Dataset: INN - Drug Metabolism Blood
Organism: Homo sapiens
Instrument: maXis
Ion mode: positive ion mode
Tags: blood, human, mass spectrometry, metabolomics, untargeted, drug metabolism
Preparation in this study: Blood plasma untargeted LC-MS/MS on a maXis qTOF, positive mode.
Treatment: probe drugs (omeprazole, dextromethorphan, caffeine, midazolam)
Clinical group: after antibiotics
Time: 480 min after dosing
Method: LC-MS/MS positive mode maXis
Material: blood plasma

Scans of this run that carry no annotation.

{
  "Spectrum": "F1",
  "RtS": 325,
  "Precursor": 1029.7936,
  "Mz": [489.363, 491.370, 492.378, 493.385, 521.426, 559.401, 560.402, 561.298, 561.412, 562.417, 563.371, 563.420, 564.426, 565.380, 566.385, 567.394, 583.398, 584.403, 595.352, 597.354],
  "ab": [3, 17, 5, 1, 1, 4, 3, 1, 100, 37, 2, 11, 3, 3, 1, 1, 4, 2, 1, 1]
}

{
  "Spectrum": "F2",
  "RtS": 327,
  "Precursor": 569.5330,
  "Mz": [95.085, 117.036, 125.119, 139.148, 143.065, 147.083, 171.102, 182.162, 201.133, 227.035, 239.238, 251.126, 279.244, 283.274, 289.148, 299.240, 304.232, 310.312, 317.250, 359.187, 361.231, 392.364, 453.286, 489.455, 515.440, 526.304, 529.307, 531.290, 531.436, 549.450, 551.523, 566.569, 567.387, 567.438, 567.570, 569.535],
  "ab": [2, 6, 2, 2, 2, 4, 3, 3, 2, 3, 5, 2, 2, 3, 2, 2, 5, 2, 4, 3, 2, 3, 3, 2, 3, 4, 2, 5, 4, 4, 4, 5, 4, 2, 5, 100]
}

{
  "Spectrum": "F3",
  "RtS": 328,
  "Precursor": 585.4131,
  "Mz": [114.066, 298.122, 298.246, 298.788, 299.141, 305.129, 307.299, 335.204, 337.228, 339.159, 361.231, 362.238, 363.223, 379.231, 380.237, 399.348, 405.318, 412.708, 434.406, 454.292, 459.276, 503.268, 509.306, 510.440, 531.444, 551.402, 551.461, 552.424, 559.308, 565.296, 567.423, 571.426, 583.053, 583.232, 583.398, 585.410],
  "ab": [6, 10, 7, 7, 16, 7, 6, 7, 11, 6, 100, 33, 7, 14, 7, 6, 6, 6, 7, 7, 6, 6, 7, 7, 7, 6, 6, 6, 6, 6, 9, 13, 8, 6, 9, 80]
}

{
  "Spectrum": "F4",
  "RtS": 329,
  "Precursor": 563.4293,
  "Mz": [237.182, 247.166, 248.169, 282.280, 283.256, 283.275, 310.312, 339.251, 339.305, 340.252, 531.442, 547.435, 560.408, 561.347, 561.412, 563.430],
  "ab": [1, 6, 1, 2, 1, 1, 1, 54, 1, 7, 1, 1, 1, 1, 8, 100]
}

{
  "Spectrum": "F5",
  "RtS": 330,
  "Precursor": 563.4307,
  "Mz": [172.138, 186.016, 214.084, 217.037, 237.122, 247.166, 248.105, 249.173, 275.229, 281.303, 282.279, 283.188, 288.173, 299.306, 309.319, 310.315, 327.339, 339.161, 339.251, 340.256, 341.255, 404.332, 427.151, 443.327, 448.329, 453.307, 518.445, 525.381, 527.259, 546.422, 560.336, 560.403, 560.515, 561.409, 561.497, 563.429],
  "ab": [1, 1, 1, 1, 1, 7, 1, 1, 1, 1, 3, 3, 1, 2, 1, 5, 1, 1, 68, 5, 4, 1, 1, 1, 1, 1, 1, 1, 2, 1, 1, 1, 1, 17, 1, 100]
}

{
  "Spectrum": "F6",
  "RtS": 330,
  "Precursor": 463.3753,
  "Mz": [85.103, 191.145, 203.151, 209.117, 223.213, 255.129, 257.229, 263.191, 285.282, 303.224, 308.195, 315.217, 321.240, 333.290, 348.325, 359.202, 380.294, 411.330, 415.301, 415.748, 416.333, 417.354, 423.320, 424.277, 427.411, 429.342, 443.354, 445.363, 449.369, 449.686, 453.162, 461.311, 461.362, 463.377],
  "ab": [5, 3, 4, 3, 4, 2, 5, 5, 3, 6, 4, 3, 5, 3, 4, 3, 3, 3, 3, 4, 3, 5, 3, 4, 3, 4, 4, 2, 3, 5, 2, 2, 19, 100]
}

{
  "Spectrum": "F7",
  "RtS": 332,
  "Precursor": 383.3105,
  "Mz": [121.087, 167.177, 196.121, 215.016, 223.242, 239.229, 300.262, 305.313, 331.217, 338.347, 339.350, 345.319, 346.314, 363.313, 373.790, 380.970, 381.301, 383.315],
  "ab": [6, 6, 6, 3, 5, 5, 6, 4, 5, 16, 6, 3, 4, 6, 10, 3, 100, 91]
}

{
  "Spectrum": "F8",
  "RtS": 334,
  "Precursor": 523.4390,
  "Mz": [81.071, 101.058, 109.101, 123.114, 129.053, 137.097, 147.064, 155.110, 161.137, 197.189, 205.194, 233.231, 237.221, 246.160, 277.214, 281.247, 348.301, 377.377, 381.286, 387.314, 390.308, 443.418, 461.399, 467.385, 469.408, 481.236, 485.402, 487.412, 488.412, 503.415, 504.409, 505.438, 520.414, 521.374, 521.419, 523.436],
  "ab": [13, 36, 15, 27, 36, 16, 23, 12, 19, 12, 13, 13, 23, 12, 13, 15, 15, 15, 20, 16, 13, 17, 12, 19, 19, 13, 20, 27, 15, 29, 13, 35, 17, 25, 21, 100]
}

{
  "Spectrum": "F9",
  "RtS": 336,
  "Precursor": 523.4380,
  "Mz": [97.099, 123.114, 135.116, 138.099, 147.066, 147.117, 149.133, 161.135, 167.137, 175.146, 190.113, 205.158, 216.187, 223.135, 241.216, 279.228, 281.242, 295.220, 333.310, 347.298, 351.269, 405.382, 449.390, 467.391, 468.389, 469.418, 471.456, 487.421, 503.412, 504.430, 505.431, 506.427, 520.298, 521.349, 521.427, 523.435],
  "ab": [26, 14, 18, 17, 13, 18, 14, 14, 14, 18, 14, 17, 14, 17, 21, 22, 20, 24, 13, 18, 16, 20, 18, 17, 23, 24, 19, 19, 100, 21, 47, 18, 14, 24, 14, 63]
}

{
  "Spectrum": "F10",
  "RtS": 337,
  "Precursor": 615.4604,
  "Mz": [119.017, 125.097, 137.131, 155.095, 161.095, 162.910, 200.120, 271.228, 281.250, 290.151, 299.256, 307.156, 335.223, 337.171, 337.233, 338.241, 339.252, 340.251, 406.220, 422.348, 449.360, 465.315, 471.748, 473.355, 499.289, 500.303, 534.630, 540.472, 570.479, 583.168, 587.296, 600.363, 612.350, 612.429, 613.450, 615.461],
  "ab": [1, 2, 1, 1, 1, 1, 1, 2, 4, 1, 5, 2, 5, 2, 8, 1, 3, 3, 2, 1, 3, 2, 2, 2, 1, 1, 2, 1, 1, 1, 1, 2, 2, 1, 9, 100]
}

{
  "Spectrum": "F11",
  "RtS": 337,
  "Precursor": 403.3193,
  "Mz": [80.013, 83.083, 133.105, 137.059, 223.168, 235.916, 282.276, 288.101, 289.128, 305.204, 360.328, 369.216, 380.274, 384.327, 403.318],
  "ab": [10, 9, 12, 15, 8, 8, 9, 10, 12, 10, 11, 13, 15, 8, 100]
}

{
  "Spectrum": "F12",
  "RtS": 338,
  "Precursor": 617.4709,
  "Mz": [167.106, 187.134, 188.961, 195.098, 204.971, 206.967, 242.927, 246.918, 247.937, 248.913, 267.943, 269.934, 290.924, 299.260, 309.950, 331.952, 335.219, 336.218, 337.234, 339.247, 393.969, 396.871, 413.957, 415.978, 445.369, 455.994, 477.989, 489.235, 540.004, 558.014, 583.411, 588.348, 614.427, 614.455, 615.461, 617.477],
  "ab": [3, 4, 3, 3, 5, 3, 5, 3, 5, 5, 4, 7, 3, 8, 3, 6, 8, 4, 5, 4, 4, 4, 3, 5, 4, 8, 12, 4, 23, 10, 3, 3, 6, 6, 100, 72]
}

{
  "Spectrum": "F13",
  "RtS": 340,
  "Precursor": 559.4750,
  "Mz": [90.978, 193.155, 195.113, 206.124, 220.858, 225.185, 251.201, 264.147, 273.190, 277.761, 283.261, 297.236, 299.129, 309.162, 311.152, 315.232, 323.240, 339.240, 363.243, 368.146, 375.321, 377.374, 431.387, 433.327, 479.392, 490.427, 510.318, 518.186, 521.364, 523.445, 541.460, 542.466, 556.397, 557.378, 557.455, 559.479],
  "ab": [11, 11, 8, 8, 10, 8, 13, 10, 12, 9, 8, 8, 12, 8, 10, 9, 9, 14, 8, 9, 12, 9, 8, 9, 9, 8, 8, 9, 14, 14, 33, 12, 8, 18, 57, 100]
}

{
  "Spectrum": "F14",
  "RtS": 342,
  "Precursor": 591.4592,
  "Mz": [123.118, 128.114, 139.108, 151.150, 175.146, 185.117, 203.126, 203.179, 223.174, 263.237, 265.218, 277.219, 279.230, 305.245, 337.229, 339.246, 340.251, 357.351, 375.363, 391.355, 403.354, 405.380, 541.460, 547.476, 557.459, 559.482, 573.454, 575.470, 576.479, 577.489, 578.481, 588.437, 588.549, 589.440, 589.559, 591.462],
  "ab": [5, 5, 9, 8, 6, 7, 9, 5, 6, 6, 6, 14, 12, 9, 5, 30, 6, 5, 6, 20, 9, 6, 5, 5, 12, 28, 5, 18, 9, 28, 7, 8, 17, 22, 9, 100]
}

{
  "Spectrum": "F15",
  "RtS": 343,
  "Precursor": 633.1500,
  "Mz": [149.044, 221.114, 223.065, 225.053, 249.116, 287.006, 293.144, 319.228, 327.333, 348.240, 349.203, 355.072, 356.207, 372.104, 372.215, 373.091, 373.227, 398.216, 442.332, 477.332, 486.382, 487.307, 503.265, 544.316, 569.361, 599.472, 613.448, 615.382, 615.451, 616.437, 617.469, 630.478, 631.018, 631.386, 631.444, 633.152],
  "ab": [4, 5, 7, 5, 4, 7, 4, 4, 4, 5, 5, 8, 5, 10, 4, 19, 5, 4, 6, 4, 4, 5, 5, 5, 4, 4, 6, 5, 4, 4, 5, 8, 4, 6, 16, 100]
}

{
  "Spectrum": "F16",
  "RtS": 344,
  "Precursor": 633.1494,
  "Mz": [82.943, 151.036, 223.060, 225.059, 226.041, 253.070, 255.031, 267.088, 272.991, 282.068, 283.254, 293.184, 300.059, 310.156, 333.199, 335.150, 353.207, 355.066, 356.066, 357.062, 358.062, 371.199, 372.105, 373.100, 374.092, 375.094, 429.093, 431.086, 496.556, 509.703, 595.429, 603.364, 614.314, 624.194, 631.438, 633.151],
  "ab": [2, 3, 2, 4, 4, 2, 3, 2, 3, 2, 4, 3, 4, 3, 3, 4, 3, 9, 7, 6, 4, 3, 5, 8, 3, 3, 2, 6, 3, 3, 3, 2, 2, 2, 12, 100]
}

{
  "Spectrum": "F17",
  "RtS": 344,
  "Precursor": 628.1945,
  "Mz": [121.014, 123.943, 155.139, 167.057, 197.115, 223.065, 225.044, 227.041, 263.241, 267.002, 281.051, 291.268, 298.081, 299.059, 300.073, 331.096, 337.172, 342.024, 355.073, 356.069, 357.067, 359.027, 371.102, 372.105, 373.108, 429.083, 430.093, 431.089, 437.830, 445.128, 459.833, 464.936, 541.344, 568.390, 591.404, 625.029],
  "ab": [8, 10, 8, 8, 8, 34, 25, 14, 8, 14, 17, 8, 14, 17, 13, 11, 10, 8, 91, 32, 16, 9, 100, 24, 15, 20, 8, 16, 8, 13, 10, 10, 8, 8, 9, 11]
}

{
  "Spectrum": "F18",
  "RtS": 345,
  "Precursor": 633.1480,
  "Mz": [152.079, 185.006, 205.101, 243.212, 268.128, 275.199, 307.220, 310.302, 332.104, 336.143, 339.167, 354.248, 355.278, 357.067, 358.056, 371.109, 371.206, 373.094, 373.236, 378.191, 416.037, 473.283, 558.460, 570.419, 586.506, 595.360, 596.344, 597.407, 615.459, 616.458, 617.258, 620.985, 630.246, 631.423, 631.460, 633.149],
  "ab": [4, 4, 5, 5, 5, 7, 4, 4, 11, 4, 5, 5, 4, 16, 4, 5, 5, 13, 5, 5, 6, 6, 4, 4, 6, 12, 5, 4, 8, 5, 5, 5, 7, 10, 16, 100]
}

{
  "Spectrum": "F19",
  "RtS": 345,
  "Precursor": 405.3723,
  "Mz": [83.084, 95.084, 109.097, 123.114, 125.130, 145.007, 173.128, 179.176, 195.135, 233.041, 274.256, 280.237, 293.251, 338.296, 358.992, 359.246, 360.271, 362.694, 367.172, 388.283, 389.334, 403.323, 405.376],
  "ab": [17, 8, 8, 9, 5, 5, 8, 5, 8, 7, 4, 7, 11, 5, 6, 13, 4, 5, 11, 7, 6, 32, 100]
}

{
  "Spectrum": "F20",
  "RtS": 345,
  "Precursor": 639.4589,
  "Mz": [128.931, 201.091, 221.115, 283.255, 291.072, 306.106, 307.102, 311.284, 337.242, 341.190, 357.105, 357.202, 359.213, 361.230, 389.163, 407.141, 424.236, 429.182, 463.220, 476.387, 495.308, 569.363, 584.298, 601.320, 620.436, 621.446, 635.615, 636.144, 636.417, 636.483, 637.086, 637.146, 637.362, 637.443, 637.497, 639.462],
  "ab": [5, 5, 4, 9, 5, 7, 4, 5, 5, 4, 4, 7, 7, 10, 5, 6, 4, 5, 4, 4, 5, 4, 5, 4, 6, 4, 6, 5, 5, 4, 7, 4, 14, 14, 18, 100]
}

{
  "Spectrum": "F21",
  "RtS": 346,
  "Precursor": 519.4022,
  "Mz": [125.095, 159.873, 175.151, 195.065, 195.094, 209.155, 219.131, 223.163, 239.162, 240.162, 245.149, 245.190, 247.170, 267.236, 275.192, 293.202, 303.230, 321.125, 321.243, 356.092, 377.268, 378.275, 389.392, 391.258, 402.677, 443.082, 459.460, 469.407, 496.560, 503.411, 503.825, 504.391, 505.430, 517.266, 517.393, 519.404],
  "ab": [6, 6, 7, 5, 5, 6, 7, 8, 91, 17, 5, 5, 9, 5, 5, 8, 17, 5, 9, 5, 33, 5, 5, 5, 5, 5, 6, 16, 5, 7, 6, 6, 6, 5, 35, 100]
}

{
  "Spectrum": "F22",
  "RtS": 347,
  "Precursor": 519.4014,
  "Mz": [131.086, 155.086, 163.148, 187.111, 204.064, 221.151, 231.172, 237.146, 239.161, 240.166, 241.166, 245.231, 257.168, 277.213, 279.233, 289.254, 293.213, 295.221, 303.229, 304.206, 304.230, 375.325, 377.269, 377.350, 378.271, 391.277, 405.301, 420.385, 459.413, 469.406, 487.409, 503.410, 505.420, 517.341, 517.390, 519.403],
  "ab": [2, 2, 2, 2, 2, 2, 2, 6, 100, 18, 3, 3, 2, 2, 2, 2, 3, 2, 12, 2, 3, 2, 9, 2, 3, 2, 2, 2, 2, 5, 2, 5, 8, 2, 7, 70]
}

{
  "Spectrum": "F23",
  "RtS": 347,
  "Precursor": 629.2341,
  "Mz": [113.068, 205.080, 225.043, 243.193, 245.220, 282.275, 302.066, 308.119, 318.127, 331.104, 332.081, 332.110, 341.916, 343.098, 361.158, 365.165, 385.310, 391.305, 392.310, 393.195, 395.183, 417.244, 492.133, 498.340, 504.344, 517.273, 548.453, 569.379, 580.344, 585.364, 603.348, 610.376, 615.456, 626.425, 626.651, 629.235],
  "ab": [8, 14, 5, 7, 5, 5, 8, 5, 5, 100, 5, 24, 6, 22, 6, 6, 5, 11, 7, 8, 5, 6, 5, 7, 5, 6, 7, 5, 5, 6, 5, 5, 7, 9, 5, 63]
}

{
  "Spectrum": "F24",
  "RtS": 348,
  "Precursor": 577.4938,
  "Mz": [135.117, 139.109, 147.120, 171.103, 173.122, 239.161, 261.145, 263.239, 265.216, 273.223, 277.231, 279.228, 292.229, 293.248, 295.220, 305.248, 333.288, 347.301, 389.337, 390.339, 391.355, 402.339, 403.345, 405.370, 425.342, 521.433, 541.380, 541.464, 556.446, 557.452, 558.464, 559.476, 560.479, 561.485, 562.498, 575.466],
  "ab": [15, 27, 18, 15, 20, 15, 40, 14, 17, 13, 14, 42, 14, 12, 14, 13, 12, 13, 16, 18, 26, 17, 20, 21, 17, 12, 18, 13, 13, 80, 30, 100, 19, 18, 18, 50]
}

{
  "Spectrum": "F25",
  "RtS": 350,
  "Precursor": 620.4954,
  "Mz": [225.931, 227.924, 229.924, 244.921, 267.938, 269.941, 274.930, 289.944, 303.713, 329.959, 331.948, 337.232, 338.239, 339.249, 340.252, 349.962, 351.955, 357.244, 393.967, 411.982, 413.977, 455.983, 457.994, 475.993, 477.991, 539.526, 540.002, 541.009, 558.013, 564.374, 599.463, 617.477, 617.839, 618.399, 618.480, 620.496],
  "ab": [1, 2, 2, 1, 2, 3, 2, 2, 1, 1, 2, 6, 3, 15, 3, 1, 4, 1, 4, 1, 3, 3, 2, 4, 10, 1, 15, 2, 6, 1, 1, 100, 1, 1, 53, 17]
}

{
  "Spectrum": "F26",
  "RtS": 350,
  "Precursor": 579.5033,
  "Mz": [121.100, 123.115, 139.111, 140.147, 156.113, 170.985, 185.110, 210.082, 248.242, 251.240, 257.187, 261.143, 263.231, 271.206, 277.228, 279.233, 299.138, 317.107, 374.361, 390.347, 392.351, 405.152, 405.383, 419.341, 544.359, 556.487, 558.462, 559.478, 560.467, 561.489, 562.513, 576.391, 576.464, 577.415, 577.479, 579.497],
  "ab": [28, 14, 20, 13, 11, 12, 14, 16, 12, 12, 13, 19, 13, 12, 19, 30, 100, 13, 17, 13, 12, 12, 18, 14, 15, 13, 12, 85, 41, 48, 12, 19, 19, 31, 60, 20]
}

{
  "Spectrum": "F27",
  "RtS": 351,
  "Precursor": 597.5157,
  "Mz": [125.095, 137.132, 139.110, 149.131, 151.114, 153.125, 185.117, 203.126, 263.236, 265.215, 278.213, 279.230, 280.238, 281.246, 305.248, 339.172, 391.363, 401.340, 403.365, 405.371, 406.371, 407.380, 421.376, 428.363, 435.351, 436.350, 541.463, 559.470, 560.476, 561.487, 577.486, 578.487, 579.496, 595.391, 595.441, 595.490],
  "ab": [15, 20, 14, 12, 14, 11, 42, 26, 21, 18, 14, 32, 12, 16, 16, 16, 27, 23, 13, 45, 20, 17, 17, 14, 56, 24, 14, 79, 46, 67, 100, 53, 68, 13, 28, 16]
}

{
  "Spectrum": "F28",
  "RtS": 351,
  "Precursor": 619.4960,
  "Mz": [170.966, 186.963, 227.932, 228.909, 229.916, 245.933, 246.917, 254.931, 267.937, 274.934, 287.948, 289.941, 290.921, 291.942, 335.221, 337.234, 338.238, 339.249, 340.253, 351.949, 391.974, 393.971, 398.975, 413.979, 455.986, 475.997, 477.986, 478.981, 540.006, 541.002, 558.021, 601.473, 616.471, 617.364, 617.477, 619.490],
  "ab": [1, 2, 3, 3, 2, 3, 1, 2, 2, 3, 2, 2, 2, 2, 2, 13, 5, 13, 2, 2, 2, 4, 2, 5, 2, 5, 4, 2, 14, 3, 9, 2, 10, 1, 100, 81]
}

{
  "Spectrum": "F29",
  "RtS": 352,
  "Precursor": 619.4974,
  "Mz": [99.079, 228.908, 269.941, 291.941, 308.937, 309.945, 319.221, 331.948, 332.935, 337.233, 338.231, 339.169, 339.250, 340.259, 341.199, 341.253, 351.958, 352.936, 373.959, 393.967, 395.970, 413.980, 415.978, 455.962, 455.989, 457.988, 475.996, 477.989, 540.002, 541.010, 558.016, 577.341, 616.469, 617.475, 617.777, 619.489],
  "ab": [1, 2, 2, 2, 2, 2, 1, 3, 2, 15, 3, 1, 12, 2, 1, 2, 2, 2, 2, 3, 1, 4, 2, 2, 3, 2, 3, 8, 18, 2, 6, 2, 6, 95, 2, 100]
}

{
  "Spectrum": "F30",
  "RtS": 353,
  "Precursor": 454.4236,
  "Mz": [82.997, 95.017, 138.123, 151.074, 166.121, 183.131, 184.133, 187.147, 244.850, 270.231, 270.314, 271.328, 284.827, 294.973, 305.291, 310.315, 325.115, 361.126, 371.163, 383.819, 400.295, 408.416, 408.718, 413.267, 414.278, 416.271, 417.376, 418.368, 419.375, 435.390, 436.418, 437.374, 437.423, 444.809, 452.383, 454.428],
  "ab": [8, 10, 7, 10, 21, 10, 30, 11, 8, 8, 17, 25, 6, 5, 7, 9, 5, 5, 12, 7, 6, 21, 6, 53, 14, 5, 7, 12, 6, 12, 100, 8, 39, 7, 6, 70]
}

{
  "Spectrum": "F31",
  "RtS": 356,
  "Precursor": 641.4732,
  "Mz": [80.951, 185.885, 188.999, 247.242, 279.129, 291.064, 311.031, 312.089, 323.970, 325.215, 353.886, 359.227, 360.213, 361.232, 362.235, 363.245, 367.287, 388.181, 391.857, 402.210, 414.286, 431.423, 469.343, 469.486, 480.208, 497.315, 577.991, 583.420, 586.356, 601.087, 607.329, 620.418, 621.476, 639.463, 639.942, 641.468],
  "ab": [5, 5, 5, 5, 4, 5, 5, 6, 4, 5, 6, 9, 11, 100, 15, 7, 10, 4, 4, 5, 4, 7, 5, 4, 5, 4, 5, 4, 4, 7, 4, 7, 4, 15, 4, 67]
}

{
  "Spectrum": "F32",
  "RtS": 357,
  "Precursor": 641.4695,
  "Mz": [115.957, 181.085, 229.112, 257.065, 260.089, 274.102, 280.827, 284.097, 295.177, 302.100, 311.913, 321.226, 357.242, 359.219, 361.228, 362.240, 379.222, 432.117, 454.350, 463.400, 498.833, 501.434, 502.393, 509.290, 511.283, 570.292, 585.410, 596.741, 609.457, 618.377, 638.445, 639.321, 639.409, 639.448, 639.609, 641.472],
  "ab": [4, 5, 6, 5, 4, 5, 8, 8, 4, 5, 5, 5, 6, 11, 100, 11, 4, 4, 4, 9, 5, 5, 5, 4, 5, 4, 4, 8, 5, 4, 7, 5, 8, 16, 5, 100]
}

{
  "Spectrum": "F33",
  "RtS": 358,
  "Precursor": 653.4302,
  "Mz": [109.101, 121.101, 159.101, 169.031, 170.993, 187.025, 189.006, 191.006, 205.030, 219.053, 231.063, 240.059, 253.086, 264.029, 274.283, 300.258, 306.258, 317.276, 339.048, 355.183, 355.221, 360.805, 371.168, 373.187, 374.325, 375.188, 389.187, 391.198, 392.201, 393.194, 394.200, 395.198, 619.429, 651.415, 651.673, 653.431],
  "ab": [4, 5, 3, 3, 3, 3, 4, 3, 5, 4, 3, 3, 4, 3, 3, 3, 3, 3, 3, 4, 3, 3, 5, 11, 3, 7, 4, 100, 5, 28, 4, 8, 6, 5, 3, 14]
}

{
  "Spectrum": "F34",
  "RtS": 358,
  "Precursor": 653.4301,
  "Mz": [164.111, 167.044, 169.053, 183.051, 186.031, 191.028, 201.040, 257.035, 273.057, 281.243, 285.082, 290.074, 293.063, 299.099, 301.084, 335.161, 353.214, 371.180, 373.184, 374.190, 375.191, 388.193, 389.187, 390.187, 391.198, 392.195, 393.196, 394.198, 395.199, 409.207, 455.118, 515.743, 529.636, 605.464, 635.443, 651.407],
  "ab": [4, 5, 4, 4, 4, 4, 6, 5, 4, 11, 5, 4, 5, 5, 5, 4, 4, 5, 19, 11, 14, 5, 7, 7, 100, 21, 41, 10, 5, 5, 4, 6, 4, 4, 4, 13]
}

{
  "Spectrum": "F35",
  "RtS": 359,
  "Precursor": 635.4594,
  "Mz": [96.923, 195.106, 197.075, 203.013, 205.037, 226.045, 265.077, 272.082, 281.249, 299.149, 320.207, 337.196, 343.222, 345.977, 355.209, 356.213, 358.770, 373.226, 391.241, 403.354, 498.467, 504.713, 508.825, 531.333, 586.288, 589.273, 589.419, 597.443, 603.553, 631.759, 632.454, 632.918, 633.023, 633.450, 633.607, 635.456],
  "ab": [5, 8, 6, 6, 5, 6, 7, 6, 6, 5, 8, 6, 6, 6, 8, 11, 6, 50, 9, 7, 6, 6, 6, 6, 5, 6, 6, 7, 5, 6, 5, 13, 6, 27, 5, 100]
}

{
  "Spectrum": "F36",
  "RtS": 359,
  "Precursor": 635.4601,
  "Mz": [160.979, 179.828, 190.902, 228.051, 245.030, 257.227, 283.256, 319.197, 322.282, 337.168, 339.162, 356.216, 359.203, 361.234, 373.225, 374.231, 381.456, 391.232, 434.207, 476.305, 493.241, 500.692, 551.393, 575.457, 597.383, 599.395, 601.431, 615.375, 616.558, 625.488, 632.378, 632.430, 632.927, 633.112, 633.406, 635.456],
  "ab": [7, 7, 11, 7, 7, 8, 6, 6, 8, 10, 8, 8, 6, 11, 57, 7, 6, 9, 7, 6, 12, 9, 12, 6, 6, 7, 10, 6, 7, 12, 6, 11, 11, 8, 7, 100]
}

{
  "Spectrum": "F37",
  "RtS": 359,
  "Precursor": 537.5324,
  "Mz": [80.946, 145.098, 205.049, 268.969, 269.827, 279.230, 281.295, 282.281, 283.279, 284.266, 295.079, 295.122, 299.306, 300.309, 301.786, 305.291, 310.306, 311.897, 318.206, 339.215, 408.786, 438.291, 438.723, 447.197, 453.793, 457.369, 487.360, 489.380, 489.844, 492.931, 517.407, 517.479, 519.475, 519.525, 535.433, 537.538],
  "ab": [10, 9, 9, 7, 7, 8, 54, 100, 7, 7, 8, 7, 58, 9, 12, 8, 11, 9, 7, 7, 8, 7, 12, 8, 11, 8, 9, 8, 8, 10, 9, 11, 12, 8, 10, 94]
}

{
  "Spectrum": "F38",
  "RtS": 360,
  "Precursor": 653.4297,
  "Mz": [173.008, 199.031, 225.048, 230.048, 232.087, 245.032, 268.143, 281.247, 282.171, 286.091, 287.080, 323.260, 343.144, 344.220, 357.170, 360.754, 371.176, 373.188, 374.192, 375.186, 388.198, 389.193, 391.197, 392.204, 393.194, 394.204, 405.372, 435.353, 457.368, 500.257, 523.459, 609.435, 617.410, 619.434, 651.416, 653.427],
  "ab": [5, 6, 6, 6, 5, 5, 5, 14, 5, 5, 5, 5, 10, 5, 7, 5, 7, 39, 7, 9, 6, 19, 100, 48, 60, 18, 6, 5, 5, 5, 5, 5, 5, 10, 6, 75]
}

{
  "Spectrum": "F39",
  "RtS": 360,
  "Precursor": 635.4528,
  "Mz": [80.948, 170.996, 185.009, 197.033, 198.087, 280.824, 294.978, 320.189, 331.195, 335.159, 336.153, 338.205, 340.786, 355.212, 356.230, 359.221, 366.793, 373.223, 391.248, 392.239, 410.185, 424.735, 445.205, 477.266, 526.468, 534.376, 601.418, 602.454, 608.420, 616.470, 632.429, 632.928, 633.146, 633.425, 633.470, 633.528],
  "ab": [24, 24, 24, 34, 25, 28, 28, 25, 27, 25, 25, 39, 32, 71, 29, 25, 25, 91, 28, 26, 28, 30, 28, 29, 26, 27, 42, 48, 27, 26, 74, 100, 32, 32, 95, 45]
}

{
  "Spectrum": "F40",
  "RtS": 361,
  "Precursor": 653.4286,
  "Mz": [93.065, 156.974, 173.004, 189.008, 211.133, 251.108, 257.072, 288.135, 291.073, 299.252, 373.196, 375.189, 391.198, 392.210, 393.187, 394.197, 395.212, 413.180, 415.352, 434.768, 481.256, 517.317, 571.250, 580.378, 591.303, 594.283, 609.399, 615.230, 617.400, 619.410, 621.445, 627.229, 636.414, 648.660, 650.406, 651.417],
  "ab": [10, 9, 13, 10, 8, 9, 8, 9, 10, 12, 27, 16, 100, 10, 25, 29, 11, 9, 11, 11, 10, 9, 9, 11, 11, 9, 10, 10, 10, 10, 21, 9, 9, 12, 16, 10]
}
